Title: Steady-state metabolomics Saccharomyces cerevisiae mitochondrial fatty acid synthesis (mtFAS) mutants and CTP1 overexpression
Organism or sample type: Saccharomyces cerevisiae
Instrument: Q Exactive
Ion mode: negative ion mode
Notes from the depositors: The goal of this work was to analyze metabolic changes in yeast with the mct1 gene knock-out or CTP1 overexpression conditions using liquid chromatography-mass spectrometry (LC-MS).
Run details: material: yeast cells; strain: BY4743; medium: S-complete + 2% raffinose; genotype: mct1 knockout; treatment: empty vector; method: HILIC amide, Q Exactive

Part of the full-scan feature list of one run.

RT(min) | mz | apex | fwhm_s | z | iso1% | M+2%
3.97 | 106.038 | 4.7e6 | 2 | - | - | -
3.97 | 117.021 | 4.6e6 | 2 | - | - | -
3.97 | 108.021 | 4.5e6 | 1 | - | - | -
3.97 | 130.046 | 3.7e6 | 2 | - | - | -
3.97 | 181.052 | 3.5e6 | 2 | - | - | -
3.97 | 141.021 | 3.3e6 | 2 | - | - | -
4.00 | 90.010 | 1.7e7 | 1 | - | - | -
4.00 | 133.052 | 1.6e7 | 1 | 1 | 8 | -
4.00 | 146.036 | 9.7e6 | 1 | - | - | -
4.00 | 143.037 | 5.2e6 | 3 | - | - | -
4.00 | 182.047 | 4.2e6 | 3 | - | - | -
4.00 | 82.030 | 4.0e6 | 1 | - | - | -
4.00 | 107.038 | 4.0e6 | 1 | - | - | -
4.00 | 170.047 | 3.8e6 | 3 | - | - | -
4.00 | 117.021 | 3.7e6 | 3 | - | - | -
4.01 | 136.892 | 1.0e7 | 3 | - | - | -
4.01 | 252.100 | 4.1e6 | 3 | - | - | -
4.02 | 135.895 | 3.4e6 | 3 | - | - | -
4.03 | 133.052 | 1.5e7 | 2 | - | - | -
4.03 | 89.015 | 9.7e6 | 3 | - | - | -
4.03 | 155.037 | 5.0e6 | 2 | - | - | -
4.03 | 120.021 | 4.7e6 | 2 | - | - | -
4.03 | 82.030 | 4.0e6 | 2 | - | - | -
4.06 | 168.067 | 1.4e7 | 2 | - | - | -
4.06 | 192.034 | 3.8e6 | 2 | - | - | -
4.07 | 115.030 | 5.0e6 | 5 | - | - | -
4.07 | 223.074 | 3.8e6 | 2 | - | - | -
4.08 | 252.100 | 5.5e6 | 2 | - | - | -
4.08 | 243.089 | 4.1e6 | 3 | - | - | -
4.08 | 136.892 | 1.2e7 | 1 | - | - | -
4.08 | 150.056 | 9.3e6 | 1 | - | - | -
4.08 | 135.895 | 4.3e6 | 1 | - | - | -
4.09 | 92.026 | 1.7e7 | 2 | - | - | -
4.09 | 116.026 | 1.7e7 | 2 | - | - | -
4.09 | 122.036 | 1.4e7 | 3 | - | - | -
4.09 | 89.015 | 1.2e7 | 2 | 1 | 6 | -
4.09 | 146.036 | 9.9e6 | 2 | - | - | -
4.09 | 184.063 | 8.5e6 | 5 | - | - | -
4.09 | 150.067 | 8.3e6 | 5 | 1 | 6 | -
4.09 | 120.021 | 7.8e6 | 2 | - | - | -
4.09 | 155.037 | 7.7e6 | 2 | - | - | -
4.09 | 147.031 | 7.0e6 | 2 | - | - | -
4.09 | 143.036 | 6.8e6 | 1 | - | - | -
4.09 | 196.063 | 6.8e6 | 5 | - | - | -
4.09 | 93.010 | 6.7e6 | 2 | - | - | -
4.09 | 161.047 | 6.6e6 | 5 | - | - | -
4.09 | 159.031 | 5.8e6 | 2 | - | - | -
4.09 | 182.047 | 5.8e6 | 2 | - | - | -
4.09 | 106.038 | 5.6e6 | 3 | - | - | -
4.09 | 108.021 | 5.2e6 | 1 | - | - | -
4.09 | 170.047 | 4.8e6 | 4 | - | - | -
4.09 | 82.030 | 4.6e6 | 2 | - | - | -
4.09 | 117.021 | 4.3e6 | 2 | - | - | -
4.09 | 104.026 | 4.2e6 | 2 | - | - | -
4.09 | 141.021 | 3.5e6 | 1 | - | - | -
4.14 | 136.892 | 1.2e7 | 2 | - | - | -
4.14 | 96.960 | 9.3e6 | 4 | - | - | -
4.14 | 168.067 | 8.9e6 | 2 | 1 | 8 | -
4.14 | 135.895 | 4.8e6 | 2 | 1 | 12 | 34
4.14 | 150.056 | 3.5e6 | 2 | - | - | -
4.16 | 147.068 | 1.3e7 | 2 | - | - | -
4.16 | 107.038 | 5.0e6 | 2 | - | - | -
4.16 | 131.045 | 3.4e6 | 3 | - | - | -
4.17 | 90.010 | 1.8e7 | 2 | 1 | 5 | -
4.17 | 82.030 | 3.4e6 | 2 | - | - | -
4.18 | 255.089 | 4.2e6 | 3 | - | - | -
4.19 | 134.895 | 1.8e7 | 2 | - | - | -
4.19 | 136.892 | 5.4e6 | 2 | - | - | -
4.19 | 92.928 | 3.7e6 | 2 | - | - | -
4.20 | 134.036 | 1.8e7 | 4 | - | - | -
4.20 | 116.026 | 1.7e7 | 2 | - | - | -
4.20 | 92.026 | 1.6e7 | 3 | - | - | -
4.20 | 147.067 | 1.4e7 | 40 | 1 | 7 | -
4.20 | 122.036 | 1.3e7 | 4 | 1 | 6 | -
4.20 | 89.015 | 1.3e7 | 2 | - | - | -
4.20 | 146.036 | 1.0e7 | 2 | 1 | 8 | -
4.20 | 155.037 | 7.5e6 | 2 | - | - | -
4.20 | 120.021 | 7.2e6 | 3 | - | - | -
4.20 | 143.036 | 7.0e6 | 2 | - | - | -
4.20 | 149.047 | 6.5e6 | 5 | - | - | -
4.20 | 182.047 | 6.1e6 | 2 | - | - | -
4.20 | 147.031 | 6.0e6 | 2 | - | - | -
4.20 | 119.025 | 5.9e6 | 5 | - | - | -
4.20 | 95.025 | 5.8e6 | 3 | - | - | -
4.20 | 159.031 | 5.7e6 | 2 | - | - | -
4.20 | 117.021 | 5.1e6 | 3 | - | - | -
4.20 | 170.047 | 5.0e6 | 2 | - | - | -
4.20 | 108.021 | 4.4e6 | 3 | - | - | -
4.20 | 104.026 | 4.0e6 | 2 | - | - | -
4.20 | 141.021 | 4.0e6 | 3 | - | - | -
4.20 | 130.046 | 4.0e6 | 2 | - | - | -
4.20 | 119.062 | 3.8e6 | 5 | - | - | -
4.20 | 134.060 | 3.4e6 | 4 | - | - | -
4.26 | 135.895 | 4.0e6 | 2 | - | - | -
4.26 | 136.892 | 1.4e7 | 2 | - | - | -
4.26 | 168.067 | 5.0e6 | 2 | - | - | -
4.26 | 150.056 | 4.7e6 | 2 | - | - | -
4.27 | 267.109 | 3.6e6 | 2 | - | - | -
4.29 | 82.030 | 3.4e6 | 2 | - | - | -
4.30 | 150.067 | 8.2e6 | 5 | 1 | 9 | -
4.30 | 115.030 | 6.2e6 | 5 | 1 | 8 | -
4.30 | 144.044 | 3.6e6 | 2 | - | - | -
4.32 | 148.052 | 1.5e7 | 5 | - | - | -
4.32 | 163.063 | 1.5e7 | 5 | - | - | -
4.32 | 184.063 | 1.1e7 | 5 | - | - | -
4.32 | 175.063 | 1.0e7 | 5 | - | - | -
4.32 | 173.083 | 1.0e7 | 5 | 1 | 11 | -
4.32 | 96.057 | 8.1e6 | 3 | - | - | -
4.32 | 173.047 | 7.9e6 | 5 | 1 | 10 | -
4.32 | 212.094 | 7.0e6 | 5 | - | - | -
4.32 | 160.052 | 7.0e6 | 5 | - | - | -
4.32 | 143.037 | 6.4e6 | 3 | - | - | -
4.32 | 106.045 | 5.8e6 | 2 | - | - | -
4.32 | 200.058 | 4.2e6 | 5 | - | - | -
4.32 | 82.030 | 4.1e6 | 1 | - | - | -
4.32 | 134.073 | 3.8e6 | 5 | - | - | -
4.32 | 158.036 | 3.8e6 | 5 | - | - | -
4.32 | 197.083 | 3.6e6 | 3 | - | - | -
4.32 | 90.010 | 2.1e7 | 2 | - | - | -
4.32 | 198.079 | 1.5e7 | 5 | - | - | -
4.32 | 213.089 | 1.4e7 | 5 | - | - | -
4.32 | 146.036 | 1.1e7 | 3 | - | - | -
4.32 | 156.057 | 9.8e6 | 5 | - | - | -
4.32 | 196.063 | 9.0e6 | 5 | - | - | -
4.32 | 158.047 | 6.7e6 | 3 | - | - | -
4.32 | 119.025 | 6.3e6 | 5 | - | - | -
4.32 | 170.047 | 5.4e6 | 3 | - | - | -
4.32 | 117.021 | 4.7e6 | 2 | - | - | -
4.32 | 216.089 | 4.6e6 | 5 | - | - | -
4.32 | 227.105 | 4.4e6 | 5 | - | - | -
4.32 | 107.038 | 4.2e6 | 1 | - | - | -
4.32 | 188.058 | 4.1e6 | 5 | - | - | -
4.32 | 181.052 | 3.9e6 | 3 | - | - | -
4.32 | 174.067 | 3.5e6 | 5 | - | - | -
4.32 | 195.068 | 3.4e6 | 5 | - | - | -
4.34 | 136.892 | 8.4e6 | 2 | - | - | -
4.35 | 89.015 | 1.2e7 | 5 | - | - | -
4.35 | 177.078 | 6.7e6 | 5 | - | - | -
4.35 | 82.030 | 3.3e6 | 2 | - | - | -
4.35 | 210.079 | 9.5e6 | 5 | - | - | -
4.35 | 169.052 | 8.8e6 | 5 | - | - | -
4.35 | 155.037 | 8.4e6 | 2 | - | - | -
4.35 | 211.074 | 6.9e6 | 5 | 1 | 14 | -
4.35 | 182.047 | 5.8e6 | 2 | - | - | -
4.35 | 223.074 | 4.0e6 | 2 | - | - | -
4.35 | 141.021 | 4.0e6 | 2 | - | - | -
4.35 | 251.105 | 3.5e6 | 5 | - | - | -
4.36 | 120.021 | 7.3e6 | 2 | - | - | -
4.36 | 159.031 | 7.1e6 | 2 | - | - | -
4.36 | 147.031 | 6.3e6 | 2 | - | - | -
4.40 | 96.057 | 7.0e6 | 5 | - | - | -
4.42 | 158.047 | 7.3e6 | 4 | - | - | -
4.42 | 182.047 | 7.0e6 | 3 | - | - | -
4.42 | 120.021 | 6.3e6 | 3 | - | - | -
4.42 | 159.031 | 5.9e6 | 9 | - | - | -
4.42 | 147.031 | 5.7e6 | 3 | - | - | -
4.42 | 107.038 | 4.5e6 | 3 | - | - | -
4.42 | 106.045 | 4.2e6 | 3 | - | - | -
4.42 | 141.021 | 3.7e6 | 3 | - | - | -
4.44 | 136.892 | 1.4e7 | 1 | - | - | -
4.44 | 135.895 | 5.5e6 | 1 | 1 | 14 | 31
4.44 | 405.117 | 4.9e6 | 2 | - | - | -
4.44 | 557.321 | 6.2e6 | 17 | - | - | -
4.48 | 731.028 | 3.7e6 | 3 | - | - | -
4.48 | 267.109 | 6.4e6 | 1 | - | - | -
4.49 | 251.079 | 1.7e7 | 4 | 1 | 12 | -
4.49 | 405.117 | 1.1e7 | 1 | - | - | -
4.49 | 558.314 | 6.9e6 | 17 | - | - | -
4.49 | 281.089 | 4.1e6 | 3 | - | - | -
4.50 | 186.079 | 2.0e7 | 13 | 1 | 13 | -
4.50 | 144.057 | 1.9e7 | 7 | - | - | -
4.50 | 92.026 | 1.8e7 | 2 | 1 | 5 | -
4.50 | 116.026 | 1.8e7 | 3 | - | - | -
4.50 | 213.089 | 1.5e7 | 8 | - | - | -
4.50 | 89.015 | 1.3e7 | 3 | - | - | -
4.50 | 136.052 | 1.3e7 | 7 | - | - | -
4.50 | 105.046 | 1.2e7 | 7 | - | - | -
4.50 | 184.063 | 1.2e7 | 7 | - | - | -
4.50 | 210.079 | 1.2e7 | 7 | - | - | -
4.50 | 183.068 | 1.2e7 | 8 | 1 | 14 | 22
4.50 | 196.063 | 1.0e7 | 8 | - | - | -
4.50 | 156.057 | 1.0e7 | 7 | 1 | 12 | 38
4.50 | 169.052 | 9.6e6 | 7 | - | - | -
4.50 | 185.083 | 8.8e6 | 7 | - | - | -
4.50 | 96.057 | 8.8e6 | 2 | - | - | -
4.50 | 173.047 | 8.8e6 | 13 | 1 | 8 | -
4.50 | 237.089 | 8.5e6 | 13 | - | - | -
4.50 | 143.037 | 7.8e6 | 7 | - | - | -
4.50 | 189.078 | 7.2e6 | 13 | - | - | -
4.50 | 115.031 | 6.6e6 | 3 | - | - | -
4.50 | 174.079 | 6.1e6 | 8 | - | - | -
4.50 | 239.105 | 5.4e6 | 16 | - | - | -
4.50 | 158.073 | 5.3e6 | 8 | - | - | -
4.50 | 110.036 | 5.2e6 | 5 | - | - | -
4.50 | 117.021 | 4.9e6 | 2 | - | - | -
4.50 | 119.062 | 4.7e6 | 2 | - | - | -
4.50 | 190.074 | 4.6e6 | 8 | - | - | -
4.50 | 108.021 | 4.5e6 | 2 | - | - | -
4.50 | 107.038 | 4.5e6 | 2 | - | - | -
4.50 | 130.046 | 4.3e6 | 3 | - | - | -
